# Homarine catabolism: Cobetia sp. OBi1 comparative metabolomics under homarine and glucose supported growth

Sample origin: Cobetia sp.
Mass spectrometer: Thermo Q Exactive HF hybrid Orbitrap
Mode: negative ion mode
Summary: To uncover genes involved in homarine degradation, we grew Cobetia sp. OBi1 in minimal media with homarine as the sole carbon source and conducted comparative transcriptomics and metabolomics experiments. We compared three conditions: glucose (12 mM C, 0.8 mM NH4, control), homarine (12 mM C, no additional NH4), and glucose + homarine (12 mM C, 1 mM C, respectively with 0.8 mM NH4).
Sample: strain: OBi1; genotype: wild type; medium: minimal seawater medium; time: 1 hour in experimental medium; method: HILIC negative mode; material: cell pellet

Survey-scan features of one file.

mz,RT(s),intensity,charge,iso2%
61.002,96,2.3e5,-,-
121.051,96,1.6e5,-,-
234.064,96,1.1e5,2,-
185.082,96,4.2e4,-,-
209.154,96,3.8e4,-,-
213.186,96,3.6e4,-,-
61.027,97,6.5e4,-,-
227.057,97,4.7e4,-,-
155.107,98,8.2e4,-,-
211.134,98,6.3e4,-,-
240.064,98,4.6e4,-,-
114.001,98,3.1e4,-,-
221.082,99,3.7e4,-,-
199.134,99,3.6e4,-,-
201.113,100,1.6e5,-,-
177.092,100,4.0e4,-,-
174.961,100,3.1e4,-,-
159.102,101,9.6e4,-,-
183.004,101,9.4e4,-,-
220.048,101,6.9e4,-,-
98.966,101,4.0e4,-,-
103.014,101,3.5e4,-,-
169.086,101,3.3e4,-,-
327.139,101,3.2e4,-,-
227.129,101,3.1e4,-,-
227.167,102,3.8e4,-,-
134.972,102,3.6e4,-,-
141.091,103,4.2e4,-,-
156.996,103,3.3e4,-,-
171.102,104,1.1e5,-,-
122.035,104,1.0e5,-,-
119.060,104,6.2e4,-,-
187.062,104,5.2e4,-,-
133.040,104,4.7e4,-,-
276.932,104,3.5e4,-,-
103.039,105,2.1e5,-,-
61.998,105,9.3e4,-,-
165.040,105,8.5e4,-,-
185.118,105,5.5e4,-,-
275.114,106,5.9e4,-,-
157.011,107,4.8e4,-,-
258.171,107,4.1e4,-,-
61.004,107,3.2e4,-,-
94.962,108,3.6e4,-,-
474.286,108,3.2e4,-,-
145.051,109,2.4e5,-,-
130.040,109,2.1e5,-,-
171.067,109,1.6e5,-,-
131.035,109,1.5e5,-,-
163.062,109,1.5e5,-,-
133.051,109,1.5e5,-,-
147.067,109,1.3e5,-,-
157.051,109,1.3e5,-,-
148.051,109,1.3e5,-,-
159.067,109,1.2e5,-,-
134.035,109,1.1e5,-,-
227.108,109,1.0e5,-,-
186.078,109,9.7e4,-,-
221.154,109,9.1e4,-,-
177.077,109,7.9e4,-,-
144.056,109,7.7e4,-,-
200.094,109,6.9e4,-,-
172.062,109,6.6e4,-,-
173.046,109,4.2e4,-,-
305.082,109,3.7e4,-,-
239.106,109,3.6e4,-,-
89.042,109,3.2e4,-,-
145.086,110,1.5e5,-,-
61.017,110,1.2e5,-,-
61.115,110,7.6e4,-,-
175.062,110,7.6e4,-,-
213.040,111,7.9e4,-,-
380.978,112,5.7e4,-,-
185.010,113,3.0e4,-,-
179.034,114,1.5e5,-,-
383.096,114,1.3e5,-,-
381.090,114,1.2e5,-,-
125.899,114,4.6e4,-,-
155.070,115,5.3e4,-,-
127.075,115,4.7e4,-,-
86.024,117,2.7e5,-,-
163.039,117,1.1e5,-,-
187.133,117,7.5e4,-,-
227.165,117,5.5e4,-,-
212.134,117,4.2e4,-,-
61.008,117,3.0e4,-,-
337.331,117,3.0e4,-,-
149.060,118,2.1e5,-,-
199.007,118,1.2e5,-,-
137.024,118,1.0e5,-,-
249.970,118,6.6e4,-,-
199.097,118,4.5e4,-,-
158.016,118,4.3e4,-,-
91.039,118,3.5e4,-,-
153.055,118,3.4e4,-,-
198.954,118,3.3e4,-,-
170.027,118,3.3e4,-,-
94.037,118,3.1e4,-,-
285.271,118,3.1e4,-,-
300.171,118,3.0e4,-,-
129.055,119,1.9e5,-,-
61.001,119,1.8e5,-,-
123.008,119,3.3e4,-,-
94.962,119,3.2e4,-,-
159.011,119,3.0e4,-,-
183.102,120,1.3e5,-,-
193.066,120,8.9e4,-,-
180.033,120,3.9e4,-,-
133.051,121,2.8e5,-,-
147.067,121,2.0e5,-,-
97.040,121,1.9e5,-,-
61.115,121,1.5e5,-,-
61.036,121,5.0e4,-,-
68.024,121,4.4e4,-,-
85.040,121,4.2e4,-,-
296.142,121,3.7e4,-,-
123.019,121,3.4e4,-,-
61.017,122,1.2e5,-,-
212.877,122,5.7e4,-,-
311.902,122,3.2e4,-,-
171.011,123,2.2e5,-,-
159.102,123,1.0e5,-,-
206.033,123,6.0e4,-,-
164.035,123,5.5e4,-,-
150.049,124,3.8e4,-,-
113.060,124,3.6e4,-,-
169.066,125,5.1e4,-,-
112.039,125,3.6e4,-,-
131.035,126,2.6e5,-,-
148.051,126,2.6e5,-,-
171.067,126,2.6e5,1,-
163.062,126,2.4e5,-,-
131.070,126,2.4e5,-,-
118.040,126,2.3e5,-,-
157.051,126,2.3e5,-,-
123.055,126,2.2e5,-,-
159.067,126,2.2e5,-,-
186.078,126,2.1e5,-,-
147.067,126,2.1e5,1,-
150.066,126,2.0e5,-,-
90.009,126,1.8e5,-,-
96.056,126,1.6e5,-,-
172.062,126,1.4e5,-,-
116.024,126,1.4e5,-,-
177.078,126,1.3e5,-,-
146.071,126,1.2e5,-,-
162.067,126,1.2e5,-,-
144.056,126,1.1e5,-,-
157.086,126,1.1e5,-,-
67.029,126,1.1e5,-,-
189.078,126,1.0e5,-,-
89.013,126,1.0e5,-,-
61.115,126,1.0e5,-,-
135.067,126,1.0e5,-,-
65.997,126,9.1e4,-,-
119.060,126,8.2e4,-,-
161.046,126,8.1e4,-,-
161.082,126,8.1e4,-,-
225.089,126,7.9e4,-,-
187.062,126,7.8e4,-,-
174.078,126,7.4e4,-,-
200.094,126,7.4e4,-,-
210.078,126,7.3e4,-,-
185.083,126,7.2e4,-,-
119.024,126,6.8e4,-,-
94.040,126,6.7e4,-,-
183.067,126,6.5e4,-,-
158.046,126,6.2e4,-,-
188.093,126,5.6e4,-,-
155.035,126,5.4e4,-,-
173.046,126,5.4e4,-,-
187.073,126,5.0e4,-,-
156.056,126,4.9e4,-,-
237.089,126,4.9e4,-,-
201.078,126,4.8e4,-,-
142.040,126,4.8e4,-,-
239.105,126,4.8e4,-,-
169.051,126,4.5e4,-,-
204.089,126,4.5e4,-,-
119.035,126,4.4e4,-,-
158.072,126,4.3e4,-,-
93.045,126,3.8e4,-,-
188.057,126,3.5e4,-,-
97.028,126,3.1e4,-,-
115.029,126,3.1e4,-,-
81.045,127,2.7e5,-,-
111.055,127,2.6e5,-,-
76.987,127,2.4e5,-,-
82.029,127,2.4e5,-,-
95.024,127,2.2e5,-,-
66.009,127,2.0e5,-,-
122.035,127,1.9e5,-,-
134.035,127,1.8e5,-,-
124.051,127,1.8e5,-,-
99.019,127,1.7e5,-,-
108.056,127,1.5e5,-,-
173.082,127,1.4e5,-,-
107.024,127,1.4e5,-,-
138.066,127,1.3e5,-,-
93.008,127,1.3e5,-,-
175.062,127,1.3e5,-,-
76.003,127,1.2e5,-,-
69.008,127,1.2e5,-,-
108.019,127,1.2e5,-,-
134.071,127,1.2e5,-,-
104.024,127,1.1e5,-,-
149.046,127,1.1e5,-,-
198.078,127,9.8e4,-,-
123.067,127,9.8e4,-,-
162.078,127,9.5e4,-,-
84.019,127,8.9e4,-,-
121.040,127,8.5e4,-,-
184.062,127,7.7e4,-,-
190.073,127,7.7e4,-,-
216.089,127,6.8e4,-,-
149.076,127,6.8e4,-,-
160.062,127,6.7e4,-,-
160.051,127,6.1e4,-,-
146.035,127,6.0e4,-,-
98.035,127,5.4e4,-,-
137.035,127,5.3e4,-,-
203.093,127,5.1e4,-,-
151.062,127,5.0e4,-,-
152.046,127,4.5e4,-,-
228.089,127,4.3e4,-,-
164.082,127,4.0e4,-,-
127.050,127,3.8e4,-,-
138.030,127,3.5e4,-,-
122.071,127,3.4e4,-,-
179.038,127,3.2e4,-,-
61.027,128,6.3e4,-,-
165.077,128,4.2e4,-,-
340.204,128,3.0e4,-,-
173.118,129,1.0e5,-,-
159.029,129,7.3e4,-,-
297.134,129,7.1e4,-,-
265.157,129,3.1e4,-,-
157.011,132,6.0e4,-,-
169.086,133,9.4e4,-,-
215.083,133,3.5e4,-,-
115.039,134,2.5e5,-,-
98.966,134,3.6e4,-,-
167.087,135,2.2e5,-,-
241.073,135,1.5e5,-,-
339.079,135,1.4e5,-,-
261.135,135,1.3e5,-,-
133.991,135,7.9e4,-,-
241.217,135,3.6e4,-,-
93.000,136,2.4e5,-,-
92.021,136,1.8e5,-,-
74.990,136,1.5e5,-,-
93.018,136,1.2e5,-,-
401.615,136,1.0e5,-,-
94.029,136,8.7e4,-,-
151.039,136,5.6e4,-,-
97.028,136,3.4e4,-,-
103.998,136,3.3e4,-,-
159.102,137,2.7e5,-,-
113.035,137,2.6e5,-,-
199.025,137,2.3e5,-,-
117.055,137,1.9e5,-,-
143.070,137,1.8e5,-,-
129.055,137,1.8e5,-,-
136.070,137,1.2e5,-,-
171.024,137,1.1e5,-,-
145.086,137,7.9e4,-,-
99.044,137,7.8e4,-,-
187.097,137,7.2e4,-,-
185.056,137,6.8e4,-,-
156.996,137,4.7e4,-,-
99.008,138,2.8e5,-,-
186.113,138,2.3e5,-,-
61.115,138,1.1e5,-,-
176.038,138,6.7e4,-,-
192.017,138,6.0e4,-,-
170.996,138,5.8e4,-,-
170.082,138,3.5e4,-,-
208.934,139,6.1e4,-,-
623.299,139,5.3e4,-,-
169.098,140,1.2e5,-,-
221.081,140,5.7e4,-,-
134.046,140,4.4e4,-,-
156.943,140,4.4e4,-,-
103.014,140,3.5e4,-,-
310.902,141,1.6e5,-,-
107.933,141,5.6e4,-,-
214.833,141,3.2e4,-,-
155.946,142,6.2e4,-,-
160.949,142,3.0e4,-,-
125.899,143,8.5e4,-,-
143.034,143,5.0e4,-,-
234.932,143,4.3e4,-,-
332.884,143,4.0e4,-,-
162.959,143,3.3e4,-,-
123.901,144,2.2e5,-,-
174.954,144,1.3e5,-,-
105.935,144,1.1e5,-,-
109.941,144,4.0e4,-,-
206.046,144,3.7e4,-,-
232.924,145,2.0e5,-,-
129.030,145,4.6e4,-,-
227.159,145,4.2e4,-,-
366.035,145,4.0e4,-,-
560.875,145,3.5e4,-,-
339.904,146,2.2e5,-,-
174.961,146,3.5e4,-,-
127.896,147,4.6e4,-,-
61.001,149,2.0e5,-,-
173.957,149,1.9e5,-,-
212.134,149,5.2e4,-,-
94.962,149,3.7e4,-,-
137.940,149,3.2e4,-,-
292.892,150,8.6e4,-,-
194.939,151,1.8e5,-,-
61.017,151,1.2e5,-,-
213.012,151,6.5e4,-,-
298.957,151,5.2e4,-,-
134.972,151,4.5e4,-,-
233.924,151,4.0e4,-,-
210.932,151,3.1e4,-,-
212.018,152,7.0e4,-,-
76.987,153,1.4e5,-,-
66.009,153,8.3e4,-,-
69.008,153,5.9e4,-,-
139.050,153,4.4e4,-,-
123.019,153,3.1e4,-,-
140.009,154,9.1e4,-,-
242.052,154,5.4e4,-,-
68.024,154,3.6e4,-,-
146.097,154,3.4e4,-,-
165.040,154,3.1e4,-,-
107.043,155,2.8e5,-,-
214.080,155,2.3e5,-,-
133.051,155,2.2e5,-,-
130.040,155,2.2e5,-,-
121.051,155,2.1e5,-,-
171.067,155,2.0e5,-,-
157.051,155,1.8e5,-,-
148.051,155,1.7e5,-,-
163.062,155,1.6e5,-,-
159.067,155,1.3e5,-,-
122.035,155,1.3e5,-,-
186.078,155,1.2e5,-,-
177.078,155,9.7e4,-,-
119.060,155,6.0e4,-,-
184.062,155,5.5e4,-,-
111.008,155,3.9e4,-,-
98.955,156,3.5e4,-,-
157.011,160,4.8e4,-,-
119.024,160,3.1e4,-,-
286.912,161,3.2e4,-,-
312.172,162,3.1e4,-,-
214.080,163,1.7e5,-,-
227.155,163,4.4e4,-,-
241.217,163,3.1e4,-,-
140.993,165,1.3e5,-,-
211.277,165,5.5e4,-,-
212.877,165,5.2e4,-,-
132.867,165,3.4e4,-,-
279.057,165,3.3e4,-,-
152.046,165,3.2e4,-,-
123.008,166,3.7e4,-,-
285.073,166,3.4e4,-,-
148.062,166,3.2e4,-,-
160.949,166,3.2e4,-,-
127.050,167,4.1e4,-,-
130.040,168,2.5e5,-,-
133.051,168,2.3e5,-,-
121.051,168,2.3e5,-,-
136.051,168,2.3e5,-,-
105.045,168,2.2e5,-,-
163.062,168,2.1e5,-,-
118.040,168,2.0e5,-,-
159.067,168,2.0e5,-,-
148.051,168,1.9e5,-,-
131.035,168,1.7e5,-,-
150.066,168,1.5e5,-,-
171.067,168,1.5e5,-,-
122.035,168,1.5e5,-,-
66.009,168,1.4e5,-,-
96.056,168,1.4e5,-,-
138.066,168,1.1e5,-,-
90.009,168,9.9e4,-,-
108.056,168,9.7e4,-,-
134.071,168,9.6e4,-,-
108.019,168,8.8e4,-,-
144.056,168,8.2e4,-,-
69.008,168,8.1e4,-,-
104.024,168,7.9e4,-,-
162.078,168,7.9e4,-,-
135.067,168,7.7e4,-,-
172.062,168,7.7e4,-,-
123.067,168,6.8e4,-,-
190.073,168,6.5e4,-,-
198.078,168,6.3e4,-,-
202.073,168,6.2e4,-,-
174.078,168,6.1e4,-,-
160.051,168,5.8e4,-,-
161.082,168,5.6e4,-,-
160.062,168,5.3e4,-,-
